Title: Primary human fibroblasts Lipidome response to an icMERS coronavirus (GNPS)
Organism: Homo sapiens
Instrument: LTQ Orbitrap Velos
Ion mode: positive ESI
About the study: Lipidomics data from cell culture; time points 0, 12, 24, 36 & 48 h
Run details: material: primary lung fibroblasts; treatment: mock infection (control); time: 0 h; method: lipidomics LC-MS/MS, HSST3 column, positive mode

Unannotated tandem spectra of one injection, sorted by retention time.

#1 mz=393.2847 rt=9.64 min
++++, above 70% of base peak: m/z 376.261
+++, 30-70%: m/z 374.312, 375.288
+, below 10%: m/z 308.205, 309.203, 376.868

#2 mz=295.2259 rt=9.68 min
++++, above 70% of base peak: m/z 149.132, 295.224
+++, 30-70%: m/z 109.101, 277.216
++, 10-30%: m/z 121.101, 123.117, 137.096, 151.148, 177.054, 191.179, 201.163, 219.174, 237.196, 259.205

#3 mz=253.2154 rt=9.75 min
++++, above 70% of base peak: m/z 235.182
++, 10-30%: m/z 197.105, 207.255, 217.193, 221.118
+, below 10%: m/z 111.088, 123.075, 125.061, 137.073, 165.128, 179.100, 193.170, 195.163, 211.098

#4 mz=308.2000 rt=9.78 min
++++, above 70% of base peak: m/z 308.196
+++, 30-70%: m/z 207.112, 224.139
+, below 10%: m/z 102.091, 225.123, 290.187, 291.170

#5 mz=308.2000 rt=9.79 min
++++, above 70% of base peak: m/z 207.137
+++, 30-70%: m/z 224.155
++, 10-30%: m/z 225.127, 290.250, 291.215

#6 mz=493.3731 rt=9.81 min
++++, above 70% of base peak: m/z 102.086, 392.224
++, 10-30%: m/z 380.262, 381.292, 435.173, 475.360, 476.357
+, below 10%: m/z 118.067, 393.226, 417.181, 433.264, 461.285

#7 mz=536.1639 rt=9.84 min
++++, above 70% of base peak: m/z 281.050, 299.061
+++, 30-70%: m/z 149.044, 344.975
++, 10-30%: m/z 167.055, 221.084, 359.027, 415.035
+, below 10%: m/z 147.065, 223.063, 225.042, 239.094, 326.965, 341.016

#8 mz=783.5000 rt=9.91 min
++++, above 70% of base peak: m/z 392.246
++, 10-30%: m/z 374.190, 765.394, 766.548
+, below 10%: m/z 308.267, 392.978, 495.346, 695.222, 723.684, 725.492, 739.573, 747.391, 751.485, 759.411

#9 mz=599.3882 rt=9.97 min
++++, above 70% of base peak: m/z 298.157
+++, 30-70%: m/z 184.102, 216.086, 311.126, 499.316
++, 10-30%: m/z 302.182, 385.228, 467.385
+, below 10%: m/z 166.123, 298.881, 431.191, 459.292, 541.355, 581.469

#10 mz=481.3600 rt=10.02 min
++++, above 70% of base peak: m/z 90.118, 96.064, 165.891, 284.348, 359.349, 467.120

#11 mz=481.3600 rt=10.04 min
++++, above 70% of base peak: m/z 393.274, 394.265
++, 10-30%: m/z 392.273, 463.367
+, below 10%: m/z 421.344, 423.230, 449.320, 462.497

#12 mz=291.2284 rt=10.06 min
++++, above 70% of base peak: m/z 221.150
++, 10-30%: m/z 151.072, 291.228

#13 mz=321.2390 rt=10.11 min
++++, above 70% of base peak: m/z 251.125
++, 10-30%: m/z 221.125, 303.197
+, below 10%: m/z 251.726

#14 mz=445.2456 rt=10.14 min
++++, above 70% of base peak: m/z 359.027
+++, 30-70%: m/z 341.017
++, 10-30%: m/z 109.100, 129.024, 149.044, 170.175, 189.145, 197.079, 219.102, 234.960, 255.118, 340.225, 394.477

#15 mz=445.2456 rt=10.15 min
++++, above 70% of base peak: m/z 429.111
++, 10-30%: m/z 427.315
+, below 10%: m/z 341.013, 385.257, 387.195, 413.235, 428.244, 445.242

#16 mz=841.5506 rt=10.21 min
++++, above 70% of base peak: m/z 656.678
+++, 30-70%: m/z 823.710, 824.559
++, 10-30%: m/z 450.249, 655.763, 781.423, 809.584, 825.512
+, below 10%: m/z 615.433, 711.442, 743.887, 751.744, 783.704, 806.651

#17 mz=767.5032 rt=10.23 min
++++, above 70% of base peak: m/z 392.391
+++, 30-70%: m/z 749.587
++, 10-30%: m/z 669.591, 707.545, 709.552, 735.549, 750.573, 758.704
+, below 10%: m/z 662.161, 681.803, 693.590, 706.821, 731.590, 733.809

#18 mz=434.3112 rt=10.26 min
++++, above 70% of base peak: m/z 350.284
+++, 30-70%: m/z 376.296, 392.322, 416.316, 417.285, 425.791
++, 10-30%: m/z 332.304, 374.355, 402.272
+, below 10%: m/z 165.073, 322.101, 323.075, 371.259, 389.245

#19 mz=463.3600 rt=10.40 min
++++, above 70% of base peak: m/z 376.298
+++, 30-70%: m/z 445.394, 446.228
++, 10-30%: m/z 405.314, 431.240
+, below 10%: m/z 390.470, 392.407, 403.341, 406.431, 407.282, 417.341, 418.284, 427.354, 444.465

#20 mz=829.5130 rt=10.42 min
++++, above 70% of base peak: m/z 742.579, 812.560, 829.511
+++, 30-70%: m/z 227.179, 644.681, 811.517, 813.318, 821.207
++, 10-30%: m/z 223.990, 716.489, 768.287, 769.497, 797.233, 798.833

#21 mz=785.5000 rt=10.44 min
++++, above 70% of base peak: m/z 768.664
+++, 30-70%: m/z 393.253, 394.242, 777.003
++, 10-30%: m/z 207.910, 227.129, 392.287, 698.606, 724.124, 753.462, 767.643, 777.651
+, below 10%: m/z 578.545, 679.835

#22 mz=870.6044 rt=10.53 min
++++, above 70% of base peak: m/z 685.817, 803.621, 853.662
+++, 30-70%: m/z 468.466, 586.298, 805.943, 821.601, 835.344, 839.674, 846.361, 852.858, 861.931, 870.596
++, 10-30%: m/z 838.440

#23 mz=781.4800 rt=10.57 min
++++, above 70% of base peak: m/z 390.273, 763.603, 764.617
+++, 30-70%: m/z 723.439
++, 10-30%: m/z 221.090, 346.025, 392.214, 477.474, 693.498, 694.678, 704.226, 721.578, 749.590, 773.150

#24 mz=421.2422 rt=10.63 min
++++, above 70% of base peak: m/z 319.180, 376.284
++, 10-30%: m/z 337.164
+, below 10%: m/z 320.130, 375.290, 377.013, 403.295

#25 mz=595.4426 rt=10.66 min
++++, above 70% of base peak: m/z 144.095
+++, 30-70%: m/z 204.141, 535.458
++, 10-30%: m/z 577.469
+, below 10%: m/z 392.353, 465.384, 534.789, 537.413, 563.389, 578.365

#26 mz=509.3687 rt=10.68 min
++++, above 70% of base peak: m/z 492.362
+++, 30-70%: m/z 118.034, 451.342, 491.459
++, 10-30%: m/z 223.144, 449.263, 477.356
+, below 10%: m/z 224.062, 277.221, 347.333, 392.312, 421.367, 435.444, 453.309

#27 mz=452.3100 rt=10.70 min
++++, above 70% of base peak: m/z 393.300
+++, 30-70%: m/z 394.284, 435.421
++, 10-30%: m/z 392.331, 434.297
+, below 10%: m/z 376.211, 377.340, 411.263, 417.360, 420.367, 421.270, 443.956

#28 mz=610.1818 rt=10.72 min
++++, above 70% of base peak: m/z 355.069
++, 10-30%: m/z 149.044, 221.084, 239.094, 281.050, 285.009, 299.061, 400.984, 415.035
+, below 10%: m/z 167.055, 266.998, 344.975, 418.994

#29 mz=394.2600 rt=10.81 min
++++, above 70% of base peak: m/z 310.202
+++, 30-70%: m/z 309.199, 376.249, 394.261
++, 10-30%: m/z 239.197, 281.195, 282.201, 308.197
+, below 10%: m/z 127.072, 374.241

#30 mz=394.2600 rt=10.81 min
++++, above 70% of base peak: m/z 376.291
++, 10-30%: m/z 375.283, 377.304
+, below 10%: m/z 281.196, 282.199, 309.209, 310.223, 374.305

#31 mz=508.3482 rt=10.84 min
++++, above 70% of base peak: m/z 491.360
++, 10-30%: m/z 223.102, 490.285
+, below 10%: m/z 421.271, 450.316

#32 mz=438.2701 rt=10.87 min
++++, above 70% of base peak: m/z 393.256
+++, 30-70%: m/z 309.199, 375.246
++, 10-30%: m/z 96.081, 308.195, 338.232
+, below 10%: m/z 119.137, 169.132, 291.193, 298.202, 337.189, 374.241, 383.217, 392.255

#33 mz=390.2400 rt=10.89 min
++++, above 70% of base peak: m/z 306.235
++, 10-30%: m/z 307.191, 372.266
+, below 10%: m/z 223.120, 362.271

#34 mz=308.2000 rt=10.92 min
++++, above 70% of base peak: m/z 308.196
+++, 30-70%: m/z 207.112, 224.139
+, below 10%: m/z 102.091, 225.123, 290.188, 291.170

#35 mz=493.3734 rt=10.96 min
++++, above 70% of base peak: m/z 392.306, 475.354
+++, 30-70%: m/z 417.293, 435.391, 476.336
++, 10-30%: m/z 433.287, 447.185, 448.252, 457.373, 461.361
+, below 10%: m/z 319.298, 449.267, 458.451, 485.043

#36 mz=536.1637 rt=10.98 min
++++, above 70% of base peak: m/z 299.061
+++, 30-70%: m/z 149.045, 281.050, 415.035
++, 10-30%: m/z 167.055, 221.084, 223.063, 344.976, 359.028
+, below 10%: m/z 147.065, 239.094, 326.965, 341.017

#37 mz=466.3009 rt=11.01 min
++++, above 70% of base peak: m/z 291.193, 337.186
+++, 30-70%: m/z 375.250
++, 10-30%: m/z 235.118, 319.175
+, below 10%: m/z 236.126, 253.128, 308.197, 309.200, 320.183, 393.256, 421.244

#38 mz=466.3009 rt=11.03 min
++++, above 70% of base peak: m/z 421.249
++, 10-30%: m/z 319.198, 393.312
+, below 10%: m/z 337.214, 392.361, 448.414, 449.395

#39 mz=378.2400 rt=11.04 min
++++, above 70% of base peak: m/z 266.178
+++, 30-70%: m/z 360.286
++, 10-30%: m/z 294.230, 295.159, 333.292
+, below 10%: m/z 210.105, 211.123, 267.052, 276.276, 277.166, 293.229, 303.270, 359.314, 361.293

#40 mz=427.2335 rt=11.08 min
++++, above 70% of base peak: m/z 269.133, 410.324
+++, 30-70%: m/z 315.244, 409.318
++, 10-30%: m/z 129.067, 185.116, 287.293, 297.209, 341.108, 353.266, 395.284
+, below 10%: m/z 295.159, 367.262, 391.313

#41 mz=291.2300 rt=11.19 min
++++, above 70% of base peak: m/z 221.150
+++, 30-70%: m/z 291.228
++, 10-30%: m/z 139.072, 151.072, 209.150
+, below 10%: m/z 149.059, 193.049

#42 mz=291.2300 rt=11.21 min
++++, above 70% of base peak: m/z 221.113
+++, 30-70%: m/z 273.152
++, 10-30%: m/z 169.066
+, below 10%: m/z 149.020, 151.117, 193.045, 231.169, 233.142, 235.192, 245.238, 249.185, 255.188, 263.169, 274.118

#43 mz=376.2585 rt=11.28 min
++++, above 70% of base peak: m/z 293.232, 358.293
+++, 30-70%: m/z 302.304, 306.259
++, 10-30%: m/z 209.234, 292.300, 316.243, 341.301, 359.306
+, below 10%: m/z 294.080, 299.295, 315.321, 344.335, 357.340

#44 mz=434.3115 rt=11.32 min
++++, above 70% of base peak: m/z 102.127
++, 10-30%: m/z 376.258
+, below 10%: m/z 98.984, 139.072

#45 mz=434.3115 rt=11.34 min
++++, above 70% of base peak: m/z 102.111, 416.257
+++, 30-70%: m/z 322.985, 376.281, 417.321, 434.305
++, 10-30%: m/z 271.122, 320.845, 324.004, 324.919, 350.254, 374.244, 389.288, 398.937

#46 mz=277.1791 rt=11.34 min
++++, above 70% of base peak: m/z 149.059, 155.106
+++, 30-70%: m/z 95.085, 109.101, 137.096, 221.117
++, 10-30%: m/z 93.070, 113.059, 121.101, 165.054, 175.111, 219.137, 259.169
+, below 10%: m/z 135.117

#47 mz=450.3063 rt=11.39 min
++++, above 70% of base peak: m/z 392.253
+++, 30-70%: m/z 308.196, 348.227, 366.238, 374.243
++, 10-30%: m/z 170.140, 239.106, 306.179, 377.262, 432.280
+, below 10%: m/z 226.178, 265.155, 390.238, 408.246

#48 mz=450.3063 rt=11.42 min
++++, above 70% of base peak: m/z 392.310
+++, 30-70%: m/z 432.368
++, 10-30%: m/z 348.268, 433.289
+, below 10%: m/z 285.235, 376.331, 377.373, 390.265, 391.367, 393.220, 394.178, 408.413, 414.410, 418.225

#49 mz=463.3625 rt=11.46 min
++++, above 70% of base peak: m/z 376.335, 446.200
+++, 30-70%: m/z 445.359, 454.985
++, 10-30%: m/z 403.236, 405.449, 431.310
+, below 10%: m/z 351.224, 375.341, 390.342, 407.338, 419.422, 427.297, 444.753

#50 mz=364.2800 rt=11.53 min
++++, above 70% of base peak: m/z 346.249, 347.236
+++, 30-70%: m/z 290.177
++, 10-30%: m/z 88.071, 248.089, 272.195, 273.226, 291.289, 328.294, 332.223
+, below 10%: m/z 123.120, 321.257, 329.270, 345.314

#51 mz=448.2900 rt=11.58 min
++++, above 70% of base peak: m/z 390.290
++, 10-30%: m/z 430.336, 431.275
+, below 10%: m/z 346.282, 388.365, 389.449, 391.304, 392.434, 393.142, 413.260, 432.183

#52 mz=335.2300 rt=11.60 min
++++, above 70% of base peak: m/z 265.177
+++, 30-70%: m/z 233.150
++, 10-30%: m/z 195.098, 303.229
+, below 10%: m/z 119.085, 123.080, 149.059, 223.130, 289.215, 317.211, 317.246

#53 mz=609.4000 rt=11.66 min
++++, above 70% of base peak: m/z 601.003
+++, 30-70%: m/z 355.055, 592.524
++, 10-30%: m/z 227.170
+, below 10%: m/z 221.078, 280.992, 549.127, 577.299, 591.459

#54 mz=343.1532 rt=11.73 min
++++, above 70% of base peak: m/z 325.230
+++, 30-70%: m/z 149.055, 221.193, 287.111
++, 10-30%: m/z 205.244, 220.191, 243.141, 269.262, 283.280, 285.227, 297.327, 307.266, 311.268, 326.309

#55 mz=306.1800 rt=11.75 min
++++, above 70% of base peak: m/z 223.076, 288.229
+++, 30-70%: m/z 222.197
++, 10-30%: m/z 177.190, 205.055, 231.227, 243.177, 248.225, 250.227, 278.784, 287.323, 289.177
+, below 10%: m/z 246.274, 264.252

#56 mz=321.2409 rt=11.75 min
++++, above 70% of base peak: m/z 321.239
++, 10-30%: m/z 109.101, 121.101, 123.117, 149.132
+, below 10%: m/z 95.085, 107.085, 123.080, 135.117, 137.096, 149.059, 221.150, 251.161, 303.230

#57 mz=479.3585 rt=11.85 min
++++, above 70% of base peak: m/z 392.300
++, 10-30%: m/z 419.279, 461.368, 462.293
+, below 10%: m/z 323.335, 349.301, 366.313, 391.320, 421.242, 443.347, 447.235

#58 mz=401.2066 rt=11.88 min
++++, above 70% of base peak: m/z 369.299, 383.257
+++, 30-70%: m/z 265.147
++, 10-30%: m/z 341.280, 345.277, 365.362, 384.303
+, below 10%: m/z 283.058, 317.317, 325.315, 327.278, 343.361, 355.380, 357.332

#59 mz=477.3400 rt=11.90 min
++++, above 70% of base peak: m/z 390.278
++, 10-30%: m/z 102.105, 365.322, 459.337, 460.384, 468.824
+, below 10%: m/z 323.387, 401.424, 403.235, 417.304, 419.329, 421.306, 441.401, 445.380

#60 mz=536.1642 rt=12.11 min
++++, above 70% of base peak: m/z 299.061
+++, 30-70%: m/z 149.045, 281.050, 415.035
++, 10-30%: m/z 167.055, 221.084, 344.975, 359.027
+, below 10%: m/z 147.065, 223.063, 225.043, 239.094, 326.964, 341.017

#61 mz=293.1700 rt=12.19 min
++++, above 70% of base peak: m/z 275.222
+++, 30-70%: m/z 109.090, 127.081
++, 10-30%: m/z 149.069, 233.188, 237.219, 247.190, 257.162
+, below 10%: m/z 123.110, 209.153, 217.217, 223.223, 235.152, 265.229

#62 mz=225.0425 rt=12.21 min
++++, above 70% of base peak: m/z 207.143
++, 10-30%: m/z 109.150, 123.152, 151.146, 179.225, 189.193, 197.087, 209.043
+, below 10%: m/z 137.122, 155.157, 165.113, 169.130, 183.215, 208.137

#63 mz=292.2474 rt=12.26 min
++++, above 70% of base peak: m/z 131.050
+++, 30-70%: m/z 113.032, 170.159, 274.240
++, 10-30%: m/z 83.114, 169.077, 191.235, 275.193
+, below 10%: m/z 95.066, 109.118, 111.068, 151.118, 236.155, 250.203

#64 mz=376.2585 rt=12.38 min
++++, above 70% of base peak: m/z 293.275, 358.298
+++, 30-70%: m/z 292.224, 302.238
++, 10-30%: m/z 306.220, 332.292, 341.298, 357.401, 359.254
+, below 10%: m/z 209.160, 222.206, 318.257, 320.243, 333.300

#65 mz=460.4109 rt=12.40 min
++++, above 70% of base peak: m/z 348.276
+++, 30-70%: m/z 321.275
++, 10-30%: m/z 140.068
+, below 10%: m/z 347.334, 349.109, 442.343, 443.271

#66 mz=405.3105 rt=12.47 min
++++, above 70% of base peak: m/z 170.102
+++, 30-70%: m/z 387.257
++, 10-30%: m/z 169.103, 265.236, 349.143
+, below 10%: m/z 155.129, 247.119, 330.283, 345.248, 347.302, 369.333, 373.267, 388.251, 396.804

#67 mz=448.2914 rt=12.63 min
++++, above 70% of base peak: m/z 140.143
+++, 30-70%: m/z 364.258
++, 10-30%: m/z 280.201, 308.197, 309.275, 336.287, 390.238, 420.376
+, below 10%: m/z 97.064, 115.075, 123.079, 207.102, 306.181, 448.290

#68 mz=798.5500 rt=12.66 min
++++, above 70% of base peak: m/z 133.086
+++, 30-70%: m/z 233.189, 277.216, 278.219
++, 10-30%: m/z 90.063, 121.064, 131.070, 134.089, 147.080, 165.091, 177.112, 227.200, 234.193, 279.222

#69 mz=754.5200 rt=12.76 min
++++, above 70% of base peak: m/z 133.086
+++, 30-70%: m/z 233.190, 277.216, 278.219
++, 10-30%: m/z 121.065, 134.089, 147.080, 165.091, 177.112, 234.193, 279.222
+, below 10%: m/z 90.063, 131.070, 235.196

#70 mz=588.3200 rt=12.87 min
++++, above 70% of base peak: m/z 571.295
+++, 30-70%: m/z 135.080
++, 10-30%: m/z 136.083, 286.151, 326.182, 327.185
+, below 10%: m/z 133.064, 134.068, 173.096, 285.148, 287.154, 325.179, 420.224, 421.227

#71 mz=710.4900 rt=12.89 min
++++, above 70% of base peak: m/z 133.085
+++, 30-70%: m/z 277.215, 278.219
++, 10-30%: m/z 90.063, 121.064, 134.089, 147.080, 165.091, 177.111, 178.115, 233.189, 234.193, 279.222
+, below 10%: m/z 235.196

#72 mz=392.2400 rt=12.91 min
++++, above 70% of base peak: m/z 307.184, 308.186
+++, 30-70%: m/z 392.244
++, 10-30%: m/z 306.180

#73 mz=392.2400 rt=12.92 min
++++, above 70% of base peak: m/z 307.208, 308.210
+++, 30-70%: m/z 306.210
++, 10-30%: m/z 309.194, 374.281
+, below 10%: m/z 224.136, 363.375, 364.360

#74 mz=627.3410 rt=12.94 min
++++, above 70% of base peak: m/z 341.340, 609.530
+++, 30-70%: m/z 326.207, 489.433, 527.240
++, 10-30%: m/z 244.203, 324.357, 533.301, 536.783, 567.397, 569.480, 595.429, 610.351, 618.658

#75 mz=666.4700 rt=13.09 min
++++, above 70% of base peak: m/z 133.085
+++, 30-70%: m/z 277.215, 278.219, 564.371
++, 10-30%: m/z 90.063, 121.064, 134.089, 165.090, 177.112, 233.189, 234.193, 235.196, 279.221, 582.382

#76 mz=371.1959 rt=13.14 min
++++, above 70% of base peak: m/z 268.263, 271.124
++, 10-30%: m/z 149.059, 221.117, 325.142, 333.239
+, below 10%: m/z 192.110, 231.079, 255.119, 270.130, 315.135, 334.240, 341.203, 353.202

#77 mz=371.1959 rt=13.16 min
++++, above 70% of base peak: m/z 268.230
++, 10-30%: m/z 259.119, 325.188, 353.246
+, below 10%: m/z 249.181, 269.044, 271.040, 311.211, 313.255, 315.162, 339.270, 341.245, 354.282, 355.083

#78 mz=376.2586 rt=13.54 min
++++, above 70% of base peak: m/z 358.240
+++, 30-70%: m/z 293.227, 359.132
++, 10-30%: m/z 292.252, 302.224, 340.314, 341.227
+, below 10%: m/z 156.985, 195.070, 299.097, 313.061, 316.251, 331.252, 334.293

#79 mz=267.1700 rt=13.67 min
++++, above 70% of base peak: m/z 211.130
++, 10-30%: m/z 155.048, 249.220
+, below 10%: m/z 98.985, 231.235

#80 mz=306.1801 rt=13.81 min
++++, above 70% of base peak: m/z 223.068
+++, 30-70%: m/z 222.113
++, 10-30%: m/z 183.192, 288.249
+, below 10%: m/z 139.082, 184.165, 193.033, 249.259, 250.183, 278.286, 287.317, 289.176

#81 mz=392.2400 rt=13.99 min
++++, above 70% of base peak: m/z 307.184, 308.186
+++, 30-70%: m/z 392.244
++, 10-30%: m/z 306.180

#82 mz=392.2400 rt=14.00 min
++++, above 70% of base peak: m/z 307.221
+++, 30-70%: m/z 308.217
++, 10-30%: m/z 306.219, 374.286
+, below 10%: m/z 224.141, 309.180, 363.315

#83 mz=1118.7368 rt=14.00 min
++++, above 70% of base peak: m/z 133.085, 247.205
+++, 30-70%: m/z 291.231
++, 10-30%: m/z 106.880, 121.065, 131.070, 147.080, 149.095, 165.091, 177.112
+, below 10%: m/z 273.221, 499.402, 657.281, 668.857

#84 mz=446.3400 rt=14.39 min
++++, above 70% of base peak: m/z 317.185
+++, 30-70%: m/z 133.085, 316.183
++, 10-30%: m/z 121.064, 134.089, 135.090, 165.091, 166.094, 210.120, 279.222, 315.180, 429.310
+, below 10%: m/z 122.068, 278.219

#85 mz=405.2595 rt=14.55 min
++++, above 70% of base peak: m/z 170.115, 387.318
+++, 30-70%: m/z 349.159, 386.297, 396.126
++, 10-30%: m/z 169.093, 302.225, 303.266, 306.332, 320.258, 347.306, 348.266, 388.279
+, below 10%: m/z 369.236

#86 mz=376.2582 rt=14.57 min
++++, above 70% of base peak: m/z 358.295
++, 10-30%: m/z 293.229, 359.189
+, below 10%: m/z 209.128, 302.305, 320.254, 340.235, 341.284

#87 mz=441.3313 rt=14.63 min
++++, above 70% of base peak: m/z 423.312
+++, 30-70%: m/z 424.405
++, 10-30%: m/z 283.273, 309.291, 319.126, 367.285, 381.335, 383.336, 391.969, 395.240, 400.216, 405.381, 409.197
+, below 10%: m/z 422.402

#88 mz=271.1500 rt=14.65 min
++++, above 70% of base peak: m/z 165.079
+++, 30-70%: m/z 89.089, 133.077, 177.103, 209.140
++, 10-30%: m/z 121.082, 183.104, 227.112
+, below 10%: m/z 253.193

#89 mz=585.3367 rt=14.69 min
++++, above 70% of base peak: m/z 216.130, 371.277
++, 10-30%: m/z 538.495, 567.452
+, below 10%: m/z 159.042, 298.292, 372.336, 416.379, 453.394, 525.489, 527.374, 550.464, 553.359, 568.410

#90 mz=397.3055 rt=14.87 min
++++, above 70% of base peak: m/z 379.325
+++, 30-70%: m/z 163.124
++, 10-30%: m/z 337.273, 365.244, 380.433
+, below 10%: m/z 257.191, 267.271, 275.226, 309.215, 323.273, 341.247, 351.367, 361.343, 369.453

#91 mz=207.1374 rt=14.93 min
++++, above 70% of base peak: m/z 189.132
+++, 30-70%: m/z 149.155, 151.138, 163.073, 165.128
++, 10-30%: m/z 85.073, 101.123, 109.113, 123.073, 129.104, 133.027, 137.047, 179.216
+, below 10%: m/z 135.137
